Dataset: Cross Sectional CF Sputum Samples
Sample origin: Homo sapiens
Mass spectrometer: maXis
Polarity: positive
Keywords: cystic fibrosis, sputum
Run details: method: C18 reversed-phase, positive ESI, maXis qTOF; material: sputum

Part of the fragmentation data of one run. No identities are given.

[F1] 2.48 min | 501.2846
112.0866 : 27, 129.1021 : 20, 155.0797 : 27, 195.1085 : 26, 227.1025 : 18, 237.1328 : 19
244.1287 : 33, 254.1604 : 19, 341.1836 : 28, 379.7205 : 18, 472.2574 : 18, 492.7781 : 20
493.2752 : 23, 501.2821 : 100

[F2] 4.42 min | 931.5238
120.0822 : 42, 159.0933 : 26, 187.1058 : 32, 315.1639 : 38, 369.2137 : 26, 373.1828 : 100
387.1578 : 28, 486.2727 : 30, 543.2914 : 52, 559.3441 : 36, 600.3160 : 26, 669.3281 : 28
687.3414 : 36, 931.5187 : 94

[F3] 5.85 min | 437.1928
115.0538 : 8, 134.1082 : 9, 161.1107 : 10, 170.0811 : 9, 199.1429 : 9, 206.9264 : 8
215.8918 : 10, 244.0936 : 9, 270.7321 : 9, 277.1082 : 9, 298.2695 : 12, 303.1236 : 15
427.9178 : 9, 437.1896 : 100

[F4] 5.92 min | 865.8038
151.0171 : 14, 244.7744 : 18, 247.1407 : 16, 259.1046 : 16, 343.1991 : 16, 429.2186 : 25
437.1940 : 15, 449.2341 : 25, 453.1685 : 100, 454.1696 : 36, 603.5374 : 18, 646.8522 : 15
675.2943 : 15, 778.8858 : 16

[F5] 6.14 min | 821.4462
87.1013 : 7, 110.0788 : 9, 123.1382 : 7, 252.1757 : 7, 258.7590 : 7, 304.1517 : 8
337.1168 : 7, 352.1842 : 9, 407.2375 : 100, 408.2411 : 27, 437.1917 : 88, 438.1953 : 30
438.2564 : 13, 519.3018 : 7

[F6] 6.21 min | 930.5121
56.0202 : 7, 104.1033 : 15, 248.1856 : 8, 337.0547 : 10, 358.1718 : 14, 457.2292 : 13
516.3060 : 100, 516.4200 : 8, 517.1799 : 16, 517.3107 : 53, 518.4051 : 8, 574.2655 : 8
619.3043 : 10, 648.8459 : 7

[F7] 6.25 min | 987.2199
122.9661 : 7, 147.0774 : 13, 212.1100 : 7, 358.1702 : 100, 359.1732 : 28, 413.1696 : 6
439.2390 : 8, 494.3145 : 7, 504.2881 : 7, 516.3044 : 10, 569.2766 : 7, 585.3705 : 7
727.3461 : 7, 922.0413 : 7

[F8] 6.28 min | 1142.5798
337.2736 : 100, 338.2754 : 36, 393.1498 : 12, 437.1963 : 24, 482.3236 : 12, 516.3120 : 15
517.3134 : 12, 522.2799 : 59, 523.2838 : 15, 544.2598 : 20, 616.1829 : 18, 617.1805 : 15
619.1754 : 13, 744.9116 : 12

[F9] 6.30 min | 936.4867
104.1083 : 4, 120.0823 : 5, 207.9975 : 5, 263.2294 : 5, 337.2731 : 100, 338.2768 : 22
402.2560 : 5, 437.1859 : 5, 438.2097 : 5, 494.3249 : 11, 517.3164 : 5, 522.2839 : 26
523.2835 : 5, 524.3134 : 5

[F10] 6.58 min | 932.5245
146.9813 : 5, 459.2477 : 15, 460.2519 : 7, 518.3206 : 100, 519.3228 : 23, 520.3250 : 9

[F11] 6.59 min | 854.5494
146.9829 : 8, 159.0910 : 3, 184.0718 : 10, 313.2695 : 3, 339.2832 : 5, 437.1938 : 3
459.2476 : 36, 460.2543 : 8, 496.3624 : 3, 518.3202 : 100, 518.8552 : 4, 519.3245 : 25
520.3336 : 4, 542.3206 : 5

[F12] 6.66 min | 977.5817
184.0714 : 14, 216.0631 : 6, 313.2729 : 41, 314.2757 : 24, 339.2854 : 26, 340.2894 : 12
436.2793 : 33, 437.2784 : 8, 454.2906 : 100, 455.2964 : 27, 456.2999 : 6, 496.3405 : 9
497.3334 : 7, 524.2975 : 6

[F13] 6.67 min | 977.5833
184.0723 : 28, 313.2723 : 34, 314.2728 : 14, 339.2887 : 18, 340.2876 : 11, 436.2806 : 21
437.2835 : 10, 454.2918 : 100, 455.2959 : 25, 456.3016 : 10, 496.3414 : 53, 497.3409 : 25
519.3174 : 6, 524.2894 : 7

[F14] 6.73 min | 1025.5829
184.0731 : 23, 339.2859 : 38, 480.3087 : 23, 496.3369 : 100, 497.3424 : 88, 498.3465 : 28
499.3480 : 17, 502.2854 : 67, 503.2916 : 23, 504.3027 : 14, 518.3170 : 13, 546.2807 : 79
546.3528 : 73, 547.3549 : 33

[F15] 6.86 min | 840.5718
104.1054 : 16, 104.1338 : 4, 146.9829 : 4, 241.1337 : 4, 412.2690 : 4, 445.2672 : 5
480.3092 : 4, 485.2619 : 32, 486.2663 : 8, 522.3528 : 6, 544.3360 : 100, 545.3373 : 25
546.3451 : 7, 547.3394 : 4

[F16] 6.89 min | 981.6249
104.1033 : 10, 105.1097 : 8, 312.6767 : 7, 339.2842 : 11, 365.3073 : 15, 449.7712 : 7
485.2597 : 16, 504.3351 : 10, 522.3516 : 24, 523.3579 : 10, 544.3368 : 100, 545.3422 : 33
546.2880 : 17, 547.3427 : 9

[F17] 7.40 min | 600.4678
86.0946 : 16, 95.0871 : 14, 104.1055 : 14, 146.9796 : 30, 177.1122 : 23, 184.0729 : 100
339.2862 : 16, 341.3015 : 22, 365.1271 : 15, 415.2438 : 21, 461.2053 : 15, 479.2317 : 14
487.2823 : 18, 541.3325 : 23

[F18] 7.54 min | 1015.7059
104.1049 : 9, 184.0700 : 20, 307.0223 : 8, 331.2192 : 7, 376.2605 : 7, 466.3276 : 13
546.3488 : 7, 549.3326 : 7, 550.3864 : 100, 550.4509 : 7, 551.3848 : 30, 572.3791 : 10
677.9630 : 7, 781.3295 : 7

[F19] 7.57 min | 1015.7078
77.0827 : 14, 184.0948 : 15, 252.1448 : 16, 445.2846 : 15, 457.2733 : 15, 466.3347 : 25
485.2035 : 16, 510.2848 : 23, 513.3020 : 15, 532.3694 : 16, 548.3577 : 17, 550.3849 : 100
551.4688 : 15, 552.4036 : 18

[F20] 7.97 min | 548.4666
86.9121 : 9, 93.0721 : 11, 107.0918 : 10, 135.0023 : 9, 184.0730 : 20, 219.1737 : 53
220.1758 : 9, 230.1306 : 9, 270.2747 : 100, 271.2791 : 22, 380.7853 : 10, 507.4112 : 11
533.4031 : 11, 548.4629 : 57

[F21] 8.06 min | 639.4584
155.0081 : 7, 184.0724 : 14, 220.1335 : 8, 251.1269 : 8, 286.2971 : 11, 293.3054 : 7
331.2232 : 100, 332.2280 : 27, 333.2282 : 21, 460.2324 : 9, 482.1648 : 10, 516.3075 : 8
525.3466 : 8, 532.3022 : 7

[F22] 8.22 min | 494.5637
168.0316 : 14, 173.1307 : 10, 177.1716 : 10, 180.0675 : 13, 184.0743 : 18, 205.1403 : 11
224.0944 : 10, 293.7309 : 11, 320.3226 : 11, 322.3513 : 19, 334.2358 : 12, 375.9557 : 14
441.1451 : 12, 494.5652 : 100

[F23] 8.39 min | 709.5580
184.0723 : 14, 349.2111 : 5, 350.2114 : 6, 350.3045 : 4, 353.2654 : 100, 354.2690 : 25
378.3002 : 3, 379.2814 : 69, 380.2861 : 21, 381.2844 : 5

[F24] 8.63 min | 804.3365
108.0672 : 12, 167.0415 : 43, 168.0400 : 49, 184.0736 : 100, 186.0789 : 14, 339.2849 : 13
422.2584 : 12, 659.2841 : 32, 660.2891 : 31, 677.3092 : 21, 800.6414 : 20, 801.6584 : 16
802.5396 : 13, 802.6675 : 13

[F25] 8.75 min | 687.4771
141.0659 : 18, 175.0718 : 14, 184.0736 : 100, 199.0395 : 13, 283.1106 : 17, 313.1236 : 16
352.2330 : 13, 391.2485 : 23, 541.9172 : 15, 557.2042 : 17, 613.2704 : 43, 669.3311 : 31
670.3396 : 23, 687.4842 : 77

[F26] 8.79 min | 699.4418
123.1226 : 9, 184.0717 : 100, 225.2652 : 10, 300.2155 : 9, 325.2080 : 8, 337.2740 : 33
338.2774 : 13, 339.2832 : 10, 364.2660 : 10, 381.3006 : 12, 553.2651 : 12, 554.2740 : 12
561.5220 : 11, 699.4438 : 43

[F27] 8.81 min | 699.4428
91.0522 : 12, 123.0917 : 12, 171.1457 : 13, 184.0734 : 100, 215.1506 : 13, 279.2665 : 32
314.3026 : 12, 337.2717 : 69, 364.2611 : 19, 365.2610 : 16, 471.3563 : 14, 553.2670 : 16
554.2695 : 20, 699.4443 : 51

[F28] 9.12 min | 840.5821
184.0732 : 100, 269.2333 : 11, 331.1577 : 12, 463.1838 : 11, 653.5999 : 15, 654.6114 : 12
655.5852 : 15, 657.5128 : 21, 721.4872 : 11, 723.5124 : 10, 780.5477 : 20, 781.5219 : 14
783.5222 : 13, 840.5783 : 13

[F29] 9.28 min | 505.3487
102.0187 : 14, 111.1221 : 20, 123.1007 : 11, 133.1043 : 13, 135.1233 : 15, 176.0621 : 20
179.0819 : 15, 183.9644 : 11, 201.1116 : 17, 339.2895 : 22, 340.2913 : 15, 405.2198 : 11
503.3368 : 14, 505.3484 : 100

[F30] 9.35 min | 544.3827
121.0643 : 21, 139.0769 : 22, 161.0605 : 53, 167.0702 : 16, 179.0672 : 22, 183.0657 : 38
185.0809 : 23, 207.0634 : 25, 225.0730 : 100, 227.0818 : 20, 281.1352 : 21, 370.2529 : 15
376.3898 : 45, 394.3987 : 23

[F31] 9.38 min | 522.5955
150.0926 : 11, 155.8555 : 11, 173.1305 : 10, 184.0762 : 16, 184.8928 : 11, 210.0608 : 13
254.1365 : 10, 259.1874 : 11, 262.2174 : 12, 263.2549 : 14, 337.2479 : 12, 384.2608 : 11
513.9334 : 11, 522.5961 : 100

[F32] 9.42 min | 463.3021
57.9091 : 13, 111.0676 : 12, 141.0544 : 19, 166.0842 : 14, 175.1060 : 15, 184.0723 : 13
256.1246 : 12, 277.1065 : 14, 295.1125 : 13, 351.1766 : 23, 352.1896 : 13, 353.1774 : 13
353.2092 : 13, 463.3015 : 100

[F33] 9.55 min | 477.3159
99.0410 : 13, 151.0489 : 10, 153.0548 : 17, 154.0595 : 12, 171.0617 : 10, 198.1289 : 9
221.1166 : 9, 253.0636 : 22, 308.3192 : 9, 324.1588 : 10, 361.2021 : 11, 365.1936 : 42
366.1993 : 22, 477.3183 : 100

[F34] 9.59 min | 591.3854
177.1055 : 9, 209.0768 : 8, 226.1255 : 8, 253.1426 : 10, 329.2394 : 8, 367.1301 : 9
368.1491 : 8, 389.2379 : 8, 433.1692 : 8, 479.2619 : 16, 480.2670 : 9, 588.5494 : 14
589.3981 : 16, 591.3861 : 100

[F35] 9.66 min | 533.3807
93.0741 : 9, 132.0994 : 9, 162.0488 : 10, 185.9515 : 9, 195.0958 : 39, 197.1046 : 8
237.9372 : 10, 242.2464 : 9, 251.1291 : 12, 284.3360 : 9, 339.2882 : 11, 361.2627 : 9
531.4775 : 10, 533.3781 : 100

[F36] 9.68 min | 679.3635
97.0648 : 16, 223.0498 : 40, 241.0605 : 21, 271.2115 : 36, 279.1119 : 36, 311.2497 : 22
509.1842 : 47, 510.1898 : 41, 565.2459 : 39, 566.2531 : 21, 621.3098 : 37, 643.2852 : 100
676.3179 : 28, 677.3327 : 21

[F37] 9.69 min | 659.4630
85.0817 : 13, 177.0879 : 22, 177.1110 : 16, 184.0713 : 41, 205.1093 : 12, 335.1637 : 17
353.2113 : 14, 381.2716 : 20, 599.4326 : 26, 621.3182 : 18, 643.2927 : 100, 644.2968 : 52
645.3088 : 23, 659.4555 : 50

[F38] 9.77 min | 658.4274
184.0759 : 19, 228.1376 : 14, 246.1485 : 13, 274.1411 : 17, 292.1538 : 21, 293.1565 : 15
310.1652 : 12, 311.1649 : 14, 317.1711 : 11, 426.2598 : 17, 486.2804 : 15, 546.3093 : 16
598.4093 : 22, 658.4288 : 100

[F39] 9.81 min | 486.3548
90.9802 : 9, 105.0670 : 10, 107.1001 : 9, 138.0995 : 14, 167.0725 : 14, 176.0674 : 10
234.1105 : 11, 249.0571 : 10, 262.1049 : 16, 267.1984 : 12, 286.8050 : 12, 374.2281 : 53
375.2306 : 22, 486.3535 : 100

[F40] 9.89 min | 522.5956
109.0989 : 13, 155.0107 : 11, 179.1274 : 11, 184.0698 : 11, 267.1566 : 11, 268.3163 : 12
270.2718 : 10, 271.3186 : 14, 291.1580 : 12, 305.9716 : 14, 339.0765 : 12, 381.3243 : 15
455.2439 : 10, 522.5960 : 100

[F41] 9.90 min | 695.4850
90.9784 : 18, 123.0413 : 16, 288.0963 : 16, 323.1137 : 27, 339.2925 : 23, 343.3066 : 13
345.2319 : 14, 360.3227 : 43, 361.3260 : 21, 391.2418 : 19, 632.4497 : 18, 692.4694 : 29
693.4672 : 33, 695.4821 : 100

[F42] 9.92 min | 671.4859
110.1124 : 15, 190.0921 : 13, 279.0832 : 23, 298.1038 : 15, 298.1565 : 17, 311.2657 : 16
319.2228 : 14, 335.2187 : 21, 336.2200 : 17, 408.0424 : 13, 414.2863 : 13, 610.4723 : 13
669.4729 : 37, 671.4872 : 100

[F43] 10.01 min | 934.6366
415.1730 : 33, 471.2329 : 32, 527.3017 : 100, 528.3027 : 44, 581.2355 : 39, 582.2373 : 41
619.2908 : 28, 637.3013 : 50, 675.3439 : 28, 693.3626 : 34, 694.3561 : 25, 731.4145 : 26
749.4257 : 56, 750.4183 : 55

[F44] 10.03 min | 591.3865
100.1143 : 10, 123.0778 : 9, 207.1012 : 12, 211.0552 : 12, 213.0773 : 19, 214.0849 : 14
281.2173 : 9, 285.1322 : 20, 309.1207 : 11, 479.2589 : 12, 481.5452 : 9, 501.2598 : 11
533.3781 : 11, 591.3828 : 100

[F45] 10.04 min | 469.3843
121.0253 : 6, 182.0551 : 8, 203.0305 : 6, 207.0926 : 6, 226.2543 : 7, 241.2173 : 6
242.2452 : 10, 254.2859 : 6, 257.0449 : 7, 259.7546 : 7, 451.1808 : 6, 466.4935 : 9
466.5376 : 6, 469.3844 : 100

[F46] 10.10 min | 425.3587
107.0507 : 9, 148.0950 : 11, 150.0999 : 10, 168.0393 : 10, 168.0857 : 15, 184.8846 : 10
185.8890 : 8, 190.0205 : 8, 200.1626 : 8, 204.1932 : 9, 238.1363 : 11, 387.0366 : 8
423.2757 : 10, 425.3595 : 100

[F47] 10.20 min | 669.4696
91.0562 : 13, 161.1341 : 13, 250.1452 : 13, 276.1962 : 13, 280.2281 : 14, 283.2735 : 16
333.2031 : 45, 334.2023 : 14, 338.2752 : 17, 339.2846 : 23, 351.2555 : 14, 389.2277 : 30
667.5292 : 13, 669.4733 : 100

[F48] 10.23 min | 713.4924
184.0731 : 43, 199.1514 : 11, 221.0811 : 11, 247.1313 : 11, 263.1229 : 11, 310.1369 : 12
339.2884 : 15, 341.3005 : 11, 368.3245 : 11, 375.2108 : 25, 377.2236 : 11, 429.1857 : 11
711.4775 : 61, 713.4957 : 100

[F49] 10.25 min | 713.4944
184.0731 : 12, 248.2045 : 12, 318.1030 : 11, 339.2977 : 14, 375.2118 : 20, 376.2174 : 17
377.2234 : 11, 377.2727 : 11, 478.1659 : 13, 545.3391 : 11, 585.4189 : 12, 711.4814 : 57
711.5772 : 16, 713.4950 : 100

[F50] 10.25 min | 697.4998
107.0940 : 18, 130.0647 : 23, 130.1032 : 18, 142.9444 : 16, 232.0620 : 16, 333.2028 : 22
333.2519 : 16, 337.2777 : 19, 359.2216 : 19, 481.1525 : 16, 693.4564 : 19, 694.4766 : 37
695.4830 : 100, 697.5039 : 73

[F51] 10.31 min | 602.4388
151.0742 : 18, 161.0609 : 10, 207.0660 : 31, 225.0742 : 100, 226.0749 : 13, 269.1025 : 10
281.1407 : 15, 299.1466 : 17, 337.2025 : 15, 433.2537 : 15, 490.3095 : 10, 545.3754 : 11
600.4233 : 13, 602.4365 : 59

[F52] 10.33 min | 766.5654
86.0985 : 13, 95.0908 : 14, 146.9814 : 14, 184.0723 : 100, 185.0762 : 21, 195.0016 : 18
289.1425 : 18, 291.1912 : 13, 301.2049 : 13, 305.1480 : 15, 577.5164 : 35, 604.5126 : 14
627.5276 : 17, 707.4980 : 13

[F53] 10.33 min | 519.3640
109.0632 : 6, 117.0969 : 5, 119.0822 : 5, 124.9402 : 5, 201.1649 : 5, 216.9299 : 8
258.7523 : 5, 270.2744 : 5, 295.1128 : 11, 333.2114 : 5, 407.2358 : 33, 408.2388 : 9
517.5313 : 5, 519.3636 : 100

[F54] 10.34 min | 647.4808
79.0568 : 15, 104.0099 : 13, 164.9232 : 24, 184.8982 : 15, 232.9075 : 22, 233.0711 : 13
296.2058 : 14, 335.2158 : 61, 366.2592 : 16, 391.2427 : 21, 453.3867 : 13, 645.4632 : 17
645.5479 : 17, 647.4817 : 100

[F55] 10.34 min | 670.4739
95.0791 : 27, 135.1161 : 44, 185.1334 : 49, 185.1524 : 31, 216.9212 : 28, 239.2726 : 28
247.2780 : 28, 333.2013 : 65, 334.2054 : 41, 335.2158 : 48, 339.2907 : 34, 433.2390 : 28
534.4176 : 28, 670.4696 : 100

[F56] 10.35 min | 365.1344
85.1016 : 85, 90.9744 : 75, 124.0884 : 86, 150.1047 : 59, 172.0832 : 56, 181.0583 : 55
184.9820 : 85, 209.7900 : 77, 254.8563 : 56, 284.2933 : 93, 288.1697 : 82, 325.1935 : 77
347.2284 : 100, 365.1339 : 61

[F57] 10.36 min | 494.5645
79.9324 : 6, 109.0677 : 6, 125.0625 : 6, 147.0156 : 6, 153.0491 : 13, 171.0600 : 6
181.0483 : 18, 184.0748 : 6, 199.0617 : 6, 242.2865 : 10, 359.2250 : 6, 421.2272 : 10
429.2269 : 7, 494.5648 : 100

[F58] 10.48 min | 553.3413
162.9938 : 10, 176.0650 : 11, 218.1972 : 10, 254.2829 : 16, 271.2760 : 12, 340.1646 : 11
441.2161 : 17, 494.2483 : 12, 497.2775 : 100, 498.2785 : 31, 515.3101 : 10, 550.6317 : 36
550.7504 : 11, 551.6245 : 11

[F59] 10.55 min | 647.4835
90.9776 : 13, 142.9455 : 10, 242.8565 : 10, 261.2151 : 12, 313.2779 : 12, 333.2003 : 12
334.2055 : 11, 335.2180 : 31, 336.2181 : 14, 336.2674 : 14, 337.2784 : 14, 391.2473 : 37
645.4686 : 91, 647.4840 : 100

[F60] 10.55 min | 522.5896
86.1024 : 9, 123.0832 : 14, 176.0676 : 11, 193.0831 : 8, 254.2829 : 7, 265.0649 : 8
269.3183 : 8, 270.2760 : 23, 284.3040 : 8, 285.3193 : 9, 331.3895 : 10, 433.8361 : 8
520.5736 : 22, 522.5945 : 100

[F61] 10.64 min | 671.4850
107.0848 : 8, 123.1162 : 8, 218.9112 : 8, 239.0917 : 8, 272.8629 : 8, 293.2068 : 8
313.2679 : 8, 329.1062 : 8, 333.2016 : 22, 335.2168 : 8, 339.2862 : 11, 493.3825 : 8
531.5092 : 8, 671.4854 : 100

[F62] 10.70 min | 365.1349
97.1038 : 75, 138.9042 : 47, 154.1207 : 75, 174.0132 : 92, 184.8902 : 100, 193.0467 : 83
213.0099 : 61, 214.0964 : 41, 225.0744 : 77, 244.1403 : 88, 312.1460 : 65, 320.1659 : 93

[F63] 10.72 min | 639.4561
98.0504 : 17, 125.0937 : 17, 135.0816 : 17, 164.9199 : 27, 184.0641 : 23, 225.2177 : 18
284.8188 : 18, 301.1735 : 64, 313.2732 : 22, 339.2879 : 20, 339.3506 : 17, 357.1955 : 21
636.4473 : 20, 639.4598 : 100

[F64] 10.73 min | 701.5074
184.0723 : 100, 185.0735 : 21, 226.9663 : 13, 241.0967 : 13, 268.9266 : 13, 304.2280 : 14
307.1371 : 13, 337.2762 : 18, 341.2081 : 19, 359.2213 : 14, 361.2332 : 18, 386.9665 : 13
699.5074 : 42, 701.5087 : 44

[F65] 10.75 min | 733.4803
87.0476 : 15, 137.0343 : 16, 158.9635 : 15, 176.1494 : 15, 183.8838 : 15, 184.0746 : 61
243.1076 : 15, 280.0959 : 23, 315.0439 : 15, 317.8746 : 16, 369.2796 : 15, 621.3563 : 22
673.4661 : 28, 733.4905 : 100

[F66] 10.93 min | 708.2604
184.0747 : 15, 229.0793 : 9, 278.1921 : 11, 345.2197 : 9, 436.1112 : 8, 651.2056 : 10
667.2327 : 100, 667.3150 : 10, 668.2399 : 28, 669.2281 : 54, 670.2341 : 28, 685.2399 : 16
687.2455 : 14, 706.5040 : 10

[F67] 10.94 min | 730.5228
134.1059 : 22, 184.0710 : 48, 218.9226 : 22, 239.0910 : 37, 279.0835 : 100, 297.0966 : 76
317.1495 : 25, 339.2824 : 25, 353.1561 : 73, 354.1504 : 30, 391.2772 : 30, 675.5130 : 27
727.5289 : 48, 730.5264 : 44

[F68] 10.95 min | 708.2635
278.1851 : 7, 333.0651 : 12, 583.4198 : 7, 651.2088 : 9, 667.2373 : 100, 668.0060 : 7
668.2409 : 35, 669.2325 : 47, 670.2305 : 14, 671.2119 : 7, 685.2435 : 14, 688.2495 : 8
704.4714 : 7, 706.5087 : 8

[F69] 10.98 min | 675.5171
87.9775 : 16, 97.1002 : 16, 139.0954 : 17, 242.9312 : 15, 323.0260 : 17, 343.0417 : 15
349.0434 : 15, 391.3281 : 15, 505.1849 : 16, 637.3788 : 14, 641.4857 : 14, 672.4864 : 19
673.5060 : 26, 675.5159 : 100

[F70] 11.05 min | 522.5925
93.0703 : 11, 133.0838 : 13, 133.0998 : 11, 135.0082 : 12, 184.0811 : 12, 184.8911 : 11
185.8866 : 12, 216.9205 : 12, 219.9213 : 11, 270.2848 : 36, 313.7044 : 11, 344.1984 : 12
520.5837 : 24, 522.5900 : 100

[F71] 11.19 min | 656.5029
151.0740 : 9, 163.0032 : 6, 179.0699 : 16, 197.0800 : 36, 207.0629 : 19, 225.0753 : 100
226.0792 : 25, 226.9529 : 10, 243.0859 : 7, 318.2167 : 9, 319.2220 : 9, 355.2089 : 9
373.2314 : 9, 375.2605 : 8

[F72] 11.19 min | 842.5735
108.9494 : 14, 189.0275 : 14, 231.0579 : 13, 238.9812 : 13, 255.0094 : 14, 258.8266 : 17
347.1672 : 23, 362.0381 : 12, 369.1436 : 15, 582.7820 : 13, 589.4379 : 13, 733.6168 : 12
782.5770 : 27, 842.5786 : 100

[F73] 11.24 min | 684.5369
90.9762 : 24, 102.8796 : 17, 162.0504 : 14, 202.0171 : 14, 216.9220 : 23, 225.0722 : 100
226.9538 : 18, 233.0223 : 14, 279.9909 : 16, 401.2668 : 17, 430.2851 : 17, 608.3891 : 22
681.5039 : 22, 682.5026 : 29

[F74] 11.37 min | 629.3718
147.0159 : 9, 158.0850 : 10, 158.9671 : 13, 160.0606 : 12, 162.0461 : 10, 162.9997 : 18
189.0221 : 9, 259.2105 : 10, 266.2800 : 9, 277.2082 : 9, 389.0111 : 9, 549.7247 : 9
564.8115 : 9, 629.3686 : 100

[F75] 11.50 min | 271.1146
106.0638 : 12, 107.0642 : 11, 119.0846 : 11, 124.0842 : 12, 147.0882 : 17, 148.0867 : 100
149.0717 : 15, 149.0936 : 24, 172.0866 : 33, 189.1151 : 12, 197.1090 : 12, 230.1381 : 55
230.2125 : 11, 242.1476 : 12

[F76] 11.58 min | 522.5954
158.0173 : 5, 162.9936 : 5, 172.0417 : 5, 205.8899 : 5, 216.9233 : 9, 233.0199 : 5
254.2826 : 5, 258.8171 : 5, 270.3123 : 6, 270.9680 : 6, 284.3293 : 5, 480.5148 : 10
520.5577 : 5, 522.5915 : 100

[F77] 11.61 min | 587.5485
82.9443 : 16, 132.9930 : 14, 168.9940 : 13, 216.9229 : 15, 233.0237 : 16, 245.8422 : 16
265.1808 : 13, 342.7866 : 15, 380.0638 : 14, 418.2519 : 16, 482.7404 : 13, 503.3618 : 15
530.3739 : 18, 587.5447 : 100

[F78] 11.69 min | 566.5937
148.0057 : 14, 181.0453 : 21, 193.1243 : 14, 216.9231 : 21, 274.0758 : 14, 282.2775 : 100
283.2771 : 27, 284.3260 : 15, 290.9440 : 23, 299.3042 : 14, 309.3291 : 22, 310.3132 : 30
360.9945 : 15, 509.5612 : 14

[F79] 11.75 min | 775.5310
89.8780 : 15, 120.9660 : 23, 195.0044 : 13, 267.0896 : 33, 285.0904 : 22, 286.1026 : 14
328.9289 : 13, 341.1637 : 24, 385.9656 : 14, 616.7783 : 14, 664.4019 : 15, 731.5012 : 16
773.5075 : 14, 775.5347 : 100

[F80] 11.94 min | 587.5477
125.0739 : 4, 135.0010 : 5, 162.9964 : 5, 216.9252 : 7, 232.9959 : 4, 259.1529 : 5
263.9625 : 5, 264.0691 : 4, 379.4257 : 5, 440.0110 : 4, 441.2837 : 4, 541.5753 : 6
544.3777 : 5, 587.5491 : 100

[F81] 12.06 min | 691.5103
134.0921 : 11, 213.1064 : 11, 216.9226 : 25, 218.9227 : 11, 226.9489 : 22, 254.9865 : 14
298.3138 : 11, 303.1123 : 13, 420.1934 : 12, 545.6154 : 11, 559.3525 : 12, 636.4536 : 13
689.4888 : 27, 691.5063 : 100

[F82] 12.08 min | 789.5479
133.0836 : 6, 184.0711 : 24, 216.9221 : 9, 218.9169 : 11, 279.0799 : 11, 297.0986 : 11
298.0989 : 9, 353.1563 : 8, 378.9411 : 6, 729.5071 : 7, 729.5402 : 13, 730.5364 : 6
786.5847 : 17, 789.5477 : 100

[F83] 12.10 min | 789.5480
184.0728 : 47, 187.0810 : 9, 207.1012 : 13, 235.0910 : 10, 277.8903 : 9, 279.0836 : 9
280.0935 : 13, 297.0957 : 33, 298.0986 : 13, 677.4318 : 30, 729.5375 : 14, 786.5747 : 12
787.5906 : 13, 789.5483 : 100

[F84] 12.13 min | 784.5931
184.0746 : 43, 217.0869 : 18, 233.0232 : 16, 235.0945 : 29, 261.0739 : 17, 279.0869 : 46
279.1322 : 18, 280.0865 : 17, 297.0933 : 100, 353.1593 : 49, 354.1631 : 25, 595.4237 : 18
663.4911 : 21, 782.5560 : 20

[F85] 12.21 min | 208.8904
54.9776 : 21, 85.0358 : 18, 107.0651 : 18, 112.0860 : 19, 124.0709 : 18, 124.0886 : 21
125.0871 : 16, 126.1052 : 23, 148.0830 : 24, 150.0675 : 100, 151.0675 : 26, 164.0919 : 15
165.1114 : 16, 207.1984 : 15

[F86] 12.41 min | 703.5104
90.9765 : 6, 125.0115 : 4, 184.0732 : 20, 190.1198 : 4, 192.0754 : 4, 209.0828 : 6
226.9468 : 4, 245.1143 : 4, 254.0622 : 4, 582.1436 : 4, 591.3834 : 27, 591.4808 : 4
614.5944 : 4, 703.5107 : 100

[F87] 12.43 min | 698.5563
161.0622 : 14, 163.0736 : 10, 181.0491 : 32, 181.0850 : 6, 182.0529 : 7, 207.0617 : 11
209.0828 : 16, 210.0848 : 6, 235.0611 : 13, 253.0699 : 100, 254.0734 : 10, 281.1388 : 7
309.1332 : 13, 327.1451 : 7

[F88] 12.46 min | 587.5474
158.9674 : 13, 168.8653 : 14, 169.0384 : 11, 176.0623 : 11, 189.1341 : 13, 195.1243 : 11
208.8961 : 11, 216.9205 : 19, 217.9243 : 13, 227.1943 : 13, 244.9802 : 12, 331.9435 : 11
544.3870 : 12, 587.5492 : 100

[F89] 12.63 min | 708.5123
184.0758 : 6, 439.2045 : 11, 495.2649 : 75, 496.2678 : 27, 497.2676 : 6, 551.3288 : 93
552.3329 : 47, 607.3916 : 100, 607.4754 : 8, 608.3921 : 50, 609.4036 : 19, 663.4534 : 84
664.4567 : 33, 665.4626 : 18

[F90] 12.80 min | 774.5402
109.0773 : 18, 110.0704 : 100, 113.0522 : 17, 120.0041 : 17, 164.0068 : 22, 184.0723 : 28
195.0031 : 27, 226.9502 : 32, 361.2830 : 17, 412.8634 : 19, 506.8795 : 17, 669.8928 : 17
731.4998 : 18, 772.5245 : 18

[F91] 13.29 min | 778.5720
77.0408 : 15, 146.9807 : 43, 184.0726 : 100, 185.0767 : 20, 226.9487 : 47, 339.2995 : 16
361.2758 : 25, 387.2867 : 16, 389.3086 : 16, 416.2830 : 19, 418.3034 : 17, 604.5279 : 15
634.5151 : 16, 637.5449 : 17

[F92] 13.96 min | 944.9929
135.0053 : 24, 136.0653 : 26, 140.0758 : 22, 192.9418 : 19, 231.0544 : 23, 235.1395 : 23
332.9323 : 26, 411.0508 : 20, 543.0231 : 28, 599.8541 : 25, 625.5729 : 23, 807.1548 : 22
821.9968 : 26, 944.9828 : 100
